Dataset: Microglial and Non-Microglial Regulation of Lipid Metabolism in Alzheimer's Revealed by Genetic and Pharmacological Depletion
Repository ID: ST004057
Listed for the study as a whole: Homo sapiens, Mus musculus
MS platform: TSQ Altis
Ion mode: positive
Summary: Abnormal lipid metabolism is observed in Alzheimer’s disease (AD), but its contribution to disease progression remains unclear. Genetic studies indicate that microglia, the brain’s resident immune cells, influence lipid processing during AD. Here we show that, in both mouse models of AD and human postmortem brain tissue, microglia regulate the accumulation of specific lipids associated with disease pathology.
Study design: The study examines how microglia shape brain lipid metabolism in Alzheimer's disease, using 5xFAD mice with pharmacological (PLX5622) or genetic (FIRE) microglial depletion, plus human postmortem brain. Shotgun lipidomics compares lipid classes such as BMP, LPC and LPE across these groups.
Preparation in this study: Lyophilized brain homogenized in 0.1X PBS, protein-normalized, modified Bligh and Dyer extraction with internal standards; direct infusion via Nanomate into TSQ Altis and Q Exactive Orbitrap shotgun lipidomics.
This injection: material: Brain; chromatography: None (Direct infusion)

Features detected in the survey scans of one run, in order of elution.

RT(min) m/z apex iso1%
5.27 613.9 2.0e5 -
5.28 949.0 2.4e5 -
5.28 966.9 2.3e5 -
5.28 825.0 2.0e5 -
5.30 605.5 2.8e5 -
5.30 686.4 2.6e5 -
5.30 980.8 2.3e5 -
5.30 619.8 2.3e5 -
5.30 656.9 2.3e5 -
5.30 904.0 2.1e5 -
5.30 672.4 2.0e5 -
5.31 662.4 2.5e5 -
5.31 962.9 2.5e5 -
5.31 658.8 2.4e5 -
5.31 716.0 2.3e5 -
5.31 923.7 2.3e5 -
5.31 979.1 2.1e5 -
5.31 994.4 2.1e5 -
5.31 876.1 2.0e5 -
5.31 993.6 2.0e5 -
5.32 689.0 2.9e5 -
5.32 690.6 2.9e5 -
5.32 698.8 2.7e5 -
5.32 889.9 2.7e5 -
5.32 958.8 2.6e5 74
5.32 888.1 2.4e5 -
5.32 950.1 2.3e5 -
5.32 906.7 2.2e5 -
5.32 714.1 2.1e5 -
5.32 991.2 1.9e5 -
5.34 600.9 2.9e5 -
5.34 628.9 2.9e5 -
5.34 913.5 2.4e5 -
5.34 615.9 2.4e5 -
5.34 634.1 2.3e5 -
5.34 613.3 2.3e5 -
5.34 997.0 2.2e5 -
5.35 881.5 3.0e5 -
5.35 878.5 2.9e5 -
5.35 641.3 2.7e5 -
5.35 925.4 2.5e5 -
5.35 933.2 2.2e5 -
5.35 959.3 2.2e5 -
5.36 675.0 2.4e5 -
5.36 862.1 2.2e5 -
5.36 655.9 2.1e5 -
5.36 998.7 2.0e5 -
5.36 873.0 1.6e5 -
5.38 895.4 2.8e5 -
5.38 621.9 2.8e5 -
5.38 989.6 2.4e5 -
5.39 955.7 2.7e5 -
5.39 952.6 2.7e5 -
5.39 937.1 2.5e5 -
5.39 964.6 2.3e5 -
5.39 670.8 2.2e5 -
5.39 960.3 2.2e5 -
5.39 983.8 1.8e5 -
5.40 889.5 2.5e5 -
5.40 954.7 2.3e5 -
5.40 985.1 2.2e5 -
5.40 985.7 2.2e5 -
5.40 660.2 1.9e5 -
5.42 664.4 2.6e5 -
5.42 944.2 2.6e5 -
5.42 859.8 2.1e5 -
5.42 906.2 2.0e5 -
5.43 717.3 2.6e5 -
5.43 893.1 2.3e5 -
5.43 624.3 1.9e5 -
5.44 684.5 2.9e5 -
5.44 632.2 2.6e5 -
5.44 660.6 2.4e5 -
5.44 658.5 2.4e5 -
5.44 972.9 2.0e5 -
5.44 989.6 2.0e5 -
5.44 971.5 1.9e5 -
5.44 943.0 1.8e5 -
5.46 716.6 2.6e5 -
5.46 882.8 2.6e5 -
5.46 826.0 2.0e5 -
5.46 672.0 2.0e5 -
5.47 744.7 3.0e5 -
5.47 668.1 2.9e5 -
5.47 670.0 2.8e5 -
5.47 942.6 2.7e5 -
5.47 720.7 2.6e5 -
5.47 733.2 2.6e5 -
5.47 983.1 2.3e5 -
5.47 628.5 2.1e5 -
5.48 973.7 3.0e5 -
5.48 881.9 2.4e5 -
5.48 893.8 2.3e5 -
5.48 901.0 2.0e5 -
5.48 612.2 1.9e5 -
5.48 957.9 1.9e5 -
5.48 957.0 1.6e5 -
5.50 836.9 2.9e5 -
5.50 687.1 2.9e5 -
5.50 875.9 2.3e5 -
